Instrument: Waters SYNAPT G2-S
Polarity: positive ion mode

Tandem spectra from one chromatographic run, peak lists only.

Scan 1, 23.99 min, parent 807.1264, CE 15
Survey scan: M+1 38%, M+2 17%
m/z	115.8380	149.0226	161.8435	237.7982	247.8112	285.0053	287.9034	292.1755	297.8372	319.0095	334.3425	373.2284	462.4114	552.0024	568.5828	589.7013	654.3009	699.3233	709.7605	722.4330	730.7262	807.1266
Int.	1	3	1	1	1	1	1	1	1	1	1	1	1	1	1	1	1	1	1	1	1	100

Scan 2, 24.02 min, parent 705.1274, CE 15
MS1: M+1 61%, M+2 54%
m/z	109.1001	121.0265	149.0236	150.0277	163.0377	193.0464	194.0508	207.0706	237.0730	237.0786	257.1176	263.2326	311.0536	341.0656	359.0626	385.0853	578.1318	579.1357	666.0856	673.2311	703.2170	705.1283
Int.	2	1	11	2	2	3	1	2	3	3	2	1	2	2	1	2	5	1	2	1	1	100

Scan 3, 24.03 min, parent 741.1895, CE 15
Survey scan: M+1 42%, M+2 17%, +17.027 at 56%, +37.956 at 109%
m/z	109.1004	112.8974	121.0279	149.0241	149.0518	150.0257	164.2149	193.0504	194.0536	195.0528	227.1949	257.1168	301.1367	301.3019	325.0667	341.0639	370.6635	423.1348	467.1760	575.2604	681.1891	741.1830
Int.	27	20	16	100	7	12	8	34	8	9	7	15	15	9	8	37	9	13	10	13	9	49

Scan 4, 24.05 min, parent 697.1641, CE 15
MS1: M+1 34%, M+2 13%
m/z	102.9396	112.8955	178.7914	178.9739	213.8510	216.9183	311.2957	372.2992	390.7146	411.8414	418.0678	429.1171	452.9801	473.9864	490.1078	522.4612	561.3651	571.6274	572.8981	595.7948	599.1423	697.1619
Int.	5	5	4	5	5	5	29	4	5	5	5	6	5	4	6	5	5	5	4	5	4	100

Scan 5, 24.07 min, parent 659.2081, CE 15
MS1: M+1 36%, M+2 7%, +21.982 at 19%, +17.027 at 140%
m/z	109.1012	121.0280	149.0234	150.0271	193.0487	194.0578	237.0733	257.1148	301.1413	341.0637	342.0620	385.0824	385.0902	533.1054	659.2089
Int.	6	15	100	10	64	5	10	9	9	24	4	7	17	7	62

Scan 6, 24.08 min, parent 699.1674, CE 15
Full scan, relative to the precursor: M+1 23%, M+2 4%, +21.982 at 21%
m/z	109.1031	112.8971	123.9416	139.1268	149.0238	150.0271	193.0421	193.0498	226.1464	236.9142	237.0800	257.1199	341.0697	385.0819	385.0974	562.3944	564.3699	577.1323	646.4787	659.5121	681.7428	699.1611
Int.	31	12	11	8	100	12	8	60	8	8	13	12	20	18	8	14	8	59	8	15	9	63

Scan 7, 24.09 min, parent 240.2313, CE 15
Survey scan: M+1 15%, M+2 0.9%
m/z	112.1086	115.0562	124.1113	125.0808	126.1264	128.0490	137.0952	140.1453	143.0675	143.0753	149.0883	172.0782	179.0837	181.1693	184.0979	187.0824	196.1131	198.1261	207.0568	209.1062	215.1409	240.2306
Int.	9	15	9	11	11	7	14	11	8	19	10	12	6	19	19	13	7	7	8	13	9	100

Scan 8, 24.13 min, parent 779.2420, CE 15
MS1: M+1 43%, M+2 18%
m/z	128.9915	174.0887	193.0453	224.7655	256.8539	274.9939	304.2353	309.9766	315.3021	322.2925	382.1838	541.0638	568.2418	645.9917	647.4286	665.2486	672.2098	692.6489	710.7208	734.3026	776.4017	779.2424
Int.	3	3	3	4	2	2	2	3	3	3	3	3	3	2	3	2	2	3	3	3	2	100

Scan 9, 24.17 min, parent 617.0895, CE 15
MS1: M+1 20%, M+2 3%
m/z	112.8967	121.0303	149.0239	154.0678	176.8798	191.0303	193.0494	207.0688	228.2025	237.0725	289.7737	325.0709	341.0585	385.0891	404.2775	413.3161	424.2333	429.1156	533.1020	559.9519	577.1297	603.8053
Int.	6	14	100	5	4	5	42	13	5	12	4	5	13	16	5	5	5	7	5	8	56	6

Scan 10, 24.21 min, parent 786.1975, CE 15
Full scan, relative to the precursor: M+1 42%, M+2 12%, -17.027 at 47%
m/z	149.0231	150.0276	193.0491	194.0520	341.0625	385.0883	769.1717	770.1757	771.1691
Int.	44	5	100	12	8	9	89	36	6

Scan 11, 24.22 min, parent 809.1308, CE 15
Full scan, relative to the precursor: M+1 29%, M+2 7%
m/z	100.0418	106.0356	112.8972	114.8934	149.0236	193.0430	193.0491	237.0689	237.0770	385.0900	385.1005	537.4797	551.5050	563.1373	599.1030	686.3217	767.3821	769.2143	782.5134	807.1323	807.1476	809.1334
Int.	3	3	4	9	9	4	19	9	7	4	3	5	8	4	5	5	3	3	3	7	3	100

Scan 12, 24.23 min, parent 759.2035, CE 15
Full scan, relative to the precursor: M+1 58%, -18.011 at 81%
m/z	109.1023	147.0660	149.0230	193.0484	207.0331	221.0850	266.9972	281.0493	282.0524	283.0474	301.1423	326.9598	341.0178	341.0647	342.0176	355.0699	415.0331	467.1695	741.2834	742.2780	742.2939	759.2081
Int.	15	31	61	75	22	35	20	100	38	20	56	15	50	17	18	20	20	24	46	15	18	37

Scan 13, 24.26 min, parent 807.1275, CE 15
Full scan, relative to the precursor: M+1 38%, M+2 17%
m/z	112.8942	121.0293	207.0894	220.1449	231.8879	268.1606	289.2137	326.1231	341.0594	431.0850	492.3597	499.9218	526.3347	563.4980	619.7427	662.4775	673.3202	736.4628	761.1382	787.8412	792.2971	807.1273
Int.	1	1	1	1	1	1	1	1	1	1	1	1	1	1	1	1	1	1	1	1	1	100

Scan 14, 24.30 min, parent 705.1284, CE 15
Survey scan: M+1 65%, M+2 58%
m/z	109.1008	121.0289	149.0206	149.0250	193.0511	207.0641	237.0769	311.0753	341.0614	385.0952	399.1033	481.1758	481.1895	496.3712	511.1964	535.6683	577.5372	578.1421	579.1318	677.4713	692.1686	705.1270
Int.	1	2	4	8	8	3	8	2	5	3	1	2	1	1	2	1	1	4	1	1	1	100

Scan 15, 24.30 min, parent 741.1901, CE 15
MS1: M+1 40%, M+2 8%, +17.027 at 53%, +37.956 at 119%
m/z	109.0996	121.0277	149.0230	150.0222	175.0770	193.0508	221.1003	237.0734	237.0785	257.1146	301.1449	328.7526	341.0641	366.2222	419.9272	467.1750	723.2776	724.0522	724.2864	725.1672	741.1856	741.1992
Int.	17	14	100	11	7	79	7	11	8	21	13	8	25	8	6	6	6	7	8	6	32	41

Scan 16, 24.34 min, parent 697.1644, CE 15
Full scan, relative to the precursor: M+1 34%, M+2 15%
m/z	136.9854	147.0953	148.1268	149.0252	184.0318	224.2547	249.8686	311.2961	312.2979	313.7099	378.0166	459.4485	474.8049	478.5668	511.2220	512.9846	566.6564	577.1271	669.5975	675.9449	689.2507	697.1620
Int.	6	5	6	7	5	7	5	10	5	5	5	6	6	7	5	5	5	7	5	6	5	100

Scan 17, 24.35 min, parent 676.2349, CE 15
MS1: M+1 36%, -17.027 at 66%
m/z	109.1012	121.0293	149.0234	150.0275	193.0493	194.0525	257.1159	301.1425	302.1458	341.0643	385.0900	386.0937	493.1758	493.1852	533.1063	534.1141	641.1948	642.2010	659.2083	660.2124	661.2130
Int.	13	15	100	11	81	8	11	29	7	33	54	11	8	7	12	4	14	6	97	34	6

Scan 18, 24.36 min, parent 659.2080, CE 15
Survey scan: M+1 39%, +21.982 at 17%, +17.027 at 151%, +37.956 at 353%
m/z	109.1012	121.0284	149.0231	150.0275	193.0497	257.1177	301.1393	341.0653	342.0701	385.0889	533.1038	533.1135	534.1030	659.2059
Int.	10	18	100	16	57	7	5	29	9	17	7	6	5	68

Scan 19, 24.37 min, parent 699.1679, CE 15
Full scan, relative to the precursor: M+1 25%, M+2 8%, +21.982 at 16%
m/z	109.1015	112.8967	114.8941	123.9440	149.0200	167.0848	193.0486	237.0748	311.2876	341.0650	385.0796	385.0979	429.1089	429.1261	577.1291	577.1414	621.1614	621.7390	659.1156	674.4587	697.3354	699.1705
Int.	24	47	28	25	63	19	100	34	29	21	20	21	21	29	22	25	20	20	20	19	24	86

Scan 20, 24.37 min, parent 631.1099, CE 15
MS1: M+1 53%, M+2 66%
m/z	112.8957	149.0231	156.9496	175.0734	176.8741	184.0776	193.0509	272.1906	283.2641	325.2914	341.0640	367.1257	435.0146	516.5978	541.1484	558.8357	563.4531	576.0363	588.3134	597.2036	607.3243	631.1105
Int.	3	5	2	3	2	2	7	3	2	2	6	2	4	1	2	2	1	2	2	2	2	100

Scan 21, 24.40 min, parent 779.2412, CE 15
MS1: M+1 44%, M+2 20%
m/z	147.8177	163.0383	207.0648	237.0740	265.9322	266.2428	371.0119	378.0367	393.6736	484.6592	495.1700	580.7159	597.8283	605.6180	639.6149	644.5103	678.9693	697.1747	720.9746	741.1838	764.0842	779.2394
Int.	3	4	3	3	4	3	3	4	4	3	3	3	3	3	4	4	3	3	3	3	4	100

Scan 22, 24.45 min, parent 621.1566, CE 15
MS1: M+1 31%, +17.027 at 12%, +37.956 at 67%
m/z	121.0291	149.0234	150.0274	193.0488	194.0529	219.0659	237.0754	341.0638	385.0829	385.0908	429.1117	577.1247	577.1394	578.1321	621.1508	621.1646
Int.	20	100	8	55	9	5	12	13	6	19	9	24	14	8	64	33

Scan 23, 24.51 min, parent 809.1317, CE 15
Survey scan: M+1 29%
m/z	114.8926	122.0300	140.1590	149.0228	190.8805	193.0524	237.0820	385.0951	393.2191	429.8428	480.1098	482.1297	537.4910	575.2564	603.8658	626.5182	707.6241	743.2417	752.3297	791.7499	807.1256	809.1238
Int.	5	4	5	7	5	8	14	12	4	4	7	4	5	4	5	4	5	4	4	5	12	100

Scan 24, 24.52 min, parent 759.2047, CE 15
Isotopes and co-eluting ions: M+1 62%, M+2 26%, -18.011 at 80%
m/z	109.1007	147.0640	147.0677	149.0238	149.0450	193.0480	193.0533	207.0330	221.0852	281.0499	282.0513	283.0488	301.1424	326.9627	341.0161	341.0642	415.0353	467.1674	504.1021	741.2888	742.2913	759.1967
Int.	21	12	14	42	14	40	13	16	26	100	33	20	29	13	33	12	18	14	16	44	27	16

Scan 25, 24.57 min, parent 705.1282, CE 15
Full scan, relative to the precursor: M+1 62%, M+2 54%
m/z	114.8938	121.0288	149.0225	150.0297	163.0399	193.0450	193.0519	194.0486	207.0661	237.0766	238.0813	257.1140	341.0605	385.0889	386.0923	577.1314	578.1350	579.1335	639.3586	698.4202	703.2324	705.1302
Int.	1	2	9	2	2	4	5	2	3	6	1	2	2	2	3	4	2	2	2	2	2	100

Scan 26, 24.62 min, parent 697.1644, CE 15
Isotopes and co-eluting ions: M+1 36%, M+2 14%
m/z	112.8923	112.8969	115.8403	149.0231	170.8661	193.0482	237.0737	290.7483	311.2943	328.3972	385.0859	395.2612	413.3434	442.0830	561.3727	580.8120	583.2714	592.5618	665.6161	666.3068	697.1600	697.1744
Int.	7	6	6	18	7	12	7	9	17	7	10	7	7	10	10	7	7	8	7	6	91	100

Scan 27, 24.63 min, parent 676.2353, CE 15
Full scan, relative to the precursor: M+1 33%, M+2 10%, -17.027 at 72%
m/z	109.1007	121.0291	149.0235	150.0258	193.0490	194.0527	257.1145	301.1423	302.1425	341.0650	342.0689	385.0883	385.0982	386.0901	449.1601	493.1833	533.1022	641.1906	642.2043	659.2081	660.2126	661.2175
Int.	10	14	77	6	71	10	15	34	6	34	6	37	10	7	4	8	14	8	5	100	39	7

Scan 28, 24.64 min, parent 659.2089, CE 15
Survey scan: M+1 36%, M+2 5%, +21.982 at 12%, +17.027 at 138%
m/z	109.1014	121.0292	149.0238	150.0257	193.0494	237.0770	257.1165	301.1393	341.0639	385.0882	385.0981	533.1032	659.2103
Int.	7	19	100	9	63	6	9	5	17	6	5	9	49

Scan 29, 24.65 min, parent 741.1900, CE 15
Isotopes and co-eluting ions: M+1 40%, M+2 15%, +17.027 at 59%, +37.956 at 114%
m/z	109.1010	112.8969	114.8926	121.0294	139.9180	149.0231	150.0256	193.0480	237.0726	237.0791	257.1159	271.7156	297.0698	301.1417	319.1526	341.0714	449.1614	467.1723	558.3522	575.2704	606.4312	741.1927
Int.	41	10	9	13	6	100	11	46	18	6	19	6	6	33	7	8	7	17	7	6	7	81

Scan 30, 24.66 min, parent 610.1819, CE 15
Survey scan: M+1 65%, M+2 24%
m/z	147.0661	149.0452	207.0310	221.0840	222.0882	223.0819	250.9683	266.9932	267.0005	267.9995	268.9936	281.0496	282.0507	285.0086	326.9637	355.0686	355.0906	356.0686	357.0645	400.9785	400.9863	415.0311
Int.	21	9	8	65	13	9	7	23	69	24	18	53	19	7	9	100	8	44	14	15	13	9

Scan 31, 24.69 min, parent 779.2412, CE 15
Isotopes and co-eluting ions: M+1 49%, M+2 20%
m/z	112.8978	114.8908	149.0239	193.0515	203.2261	378.3652	460.9944	468.8858	478.7896	520.9833	547.4813	562.6763	585.8783	618.3303	659.2237	697.1824	699.3978	703.2273	721.1758	724.9951	745.4834	779.2401
Int.	2	3	4	2	2	2	2	2	3	2	2	3	2	3	2	2	2	3	3	2	4	100

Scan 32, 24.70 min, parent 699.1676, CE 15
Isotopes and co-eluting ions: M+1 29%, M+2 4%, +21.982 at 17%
m/z	121.0292	123.9398	125.0877	149.0266	193.0507	257.1178	262.0409	262.7585	283.2660	313.2960	341.0639	385.0846	488.1023	508.0944	518.0133	561.3708	561.3799	577.1171	577.1348	675.4294	697.1747	699.1735
Int.	31	16	16	41	55	23	22	17	19	16	31	15	15	16	14	18	23	26	100	18	21	64

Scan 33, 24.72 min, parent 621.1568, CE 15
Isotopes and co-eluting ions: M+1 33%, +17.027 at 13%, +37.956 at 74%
m/z	121.0285	149.0233	150.0252	193.0484	194.0531	237.0747	341.0618	385.0856	385.0951	386.0937	429.1170	577.1291	578.1333	621.1580
Int.	20	100	9	72	8	9	13	8	7	4	10	39	12	90

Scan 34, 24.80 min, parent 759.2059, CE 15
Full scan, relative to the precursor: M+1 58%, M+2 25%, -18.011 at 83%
m/z	147.0661	149.0227	193.0488	207.0330	221.0845	266.9977	281.0500	282.0515	301.1433	326.9640	341.0172	341.0612	343.0146	355.0653	429.0894	467.1669	503.1043	741.2856	741.3001	742.2844	742.2985	759.2056
Int.	27	59	43	18	27	12	100	25	32	16	38	17	13	18	14	30	11	48	15	17	13	16

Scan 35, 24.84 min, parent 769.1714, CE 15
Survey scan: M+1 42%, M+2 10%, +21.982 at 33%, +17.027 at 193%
m/z	149.0234	193.0485	194.0528	341.0636	385.0894	769.1718
Int.	52	100	11	10	8	53

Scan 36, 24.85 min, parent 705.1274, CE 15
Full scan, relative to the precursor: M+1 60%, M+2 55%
m/z	121.0279	139.9172	149.0237	163.0381	165.0579	193.0456	193.0526	194.0518	207.0667	237.0766	238.0731	257.1214	297.0400	341.0607	386.0996	481.1896	561.1411	578.1198	578.1321	578.1439	703.2278	705.1292
Int.	2	1	6	3	1	5	3	2	2	3	1	1	1	3	2	2	2	1	1	3	1	100

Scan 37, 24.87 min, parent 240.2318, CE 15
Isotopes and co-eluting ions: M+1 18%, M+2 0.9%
m/z	101.9506	102.9725	103.0532	109.1034	111.1182	114.1255	133.0817	138.1258	151.0345	152.0636	152.1461	155.0866	155.1206	158.1571	168.0652	182.0831	193.0756	197.1111	211.1385	224.1783	226.0880	240.2307
Int.	10	16	8	9	10	8	10	10	11	13	9	8	14	16	7	8	9	12	13	8	8	100

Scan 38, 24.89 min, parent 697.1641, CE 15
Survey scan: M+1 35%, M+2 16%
m/z	112.8963	123.9376	139.9168	164.1573	171.1290	173.0377	177.8576	193.0469	211.1751	268.2753	294.2375	294.9604	311.2903	331.6697	454.1659	536.7522	560.0169	570.0646	575.0804	595.1703	641.3535	697.1624
Int.	5	4	4	5	4	4	4	7	4	4	4	3	14	6	4	4	4	6	4	5	4	100

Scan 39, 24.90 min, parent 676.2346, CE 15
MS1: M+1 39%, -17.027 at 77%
m/z	109.1014	121.0292	149.0233	150.0266	193.0492	194.0514	257.1107	257.1177	301.1425	302.1439	341.0636	385.0892	386.0920	493.1798	533.0974	533.1077	641.1942	641.2086	659.2083	660.2115	661.2095	661.2244
Int.	11	15	93	12	77	9	5	18	36	8	35	51	12	9	5	18	11	5	100	43	5	4

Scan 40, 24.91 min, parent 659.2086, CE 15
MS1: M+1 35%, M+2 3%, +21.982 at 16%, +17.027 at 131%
m/z	109.1021	121.0285	149.0233	150.0270	193.0490	194.0507	257.1165	341.0652	385.0890	386.0941	533.1050	659.2090
Int.	13	22	100	16	65	9	8	29	12	5	10	61

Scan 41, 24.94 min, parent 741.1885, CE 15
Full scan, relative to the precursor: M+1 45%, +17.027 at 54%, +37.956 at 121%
m/z	109.1003	121.0270	121.0308	149.0236	149.1610	193.0482	194.0538	237.0770	238.0818	257.1154	301.1443	313.0678	341.0656	407.1193	423.1357	529.6996	605.3934	605.4077	723.3120	724.2808	737.1376	741.1938
Int.	19	10	8	100	7	61	11	6	6	11	35	8	36	6	6	6	6	11	7	8	6	55

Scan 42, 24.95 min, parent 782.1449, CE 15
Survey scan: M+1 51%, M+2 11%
m/z	112.8954	149.0226	163.0383	193.0487	207.0630	301.1457	341.0602	385.0943	493.1729	769.1559	769.1706	782.1460
Int.	6	34	6	100	8	7	6	7	4	18	73	89

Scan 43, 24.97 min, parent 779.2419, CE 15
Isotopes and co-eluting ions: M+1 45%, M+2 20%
m/z	112.8942	114.8933	140.0979	149.9744	202.0869	229.7604	265.2745	338.0313	341.0594	374.3205	399.9196	536.1694	576.7158	586.6039	604.1238	636.3982	638.8521	659.2095	745.2321	748.5666	762.4913	779.2450
Int.	3	3	4	3	2	2	2	2	2	2	3	3	3	2	2	3	3	2	2	2	3	100

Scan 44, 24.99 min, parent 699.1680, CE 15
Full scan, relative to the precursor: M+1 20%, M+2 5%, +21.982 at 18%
m/z	121.0288	126.0981	135.0446	149.0229	150.0276	193.0478	196.2250	237.0732	237.0785	257.1150	341.0523	435.4904	473.1415	561.3715	571.0429	577.1318	577.1418	578.1336	586.0403	588.4722	668.2070	699.1660
Int.	16	23	15	100	17	52	12	19	14	13	14	12	21	22	13	54	42	26	17	12	16	58
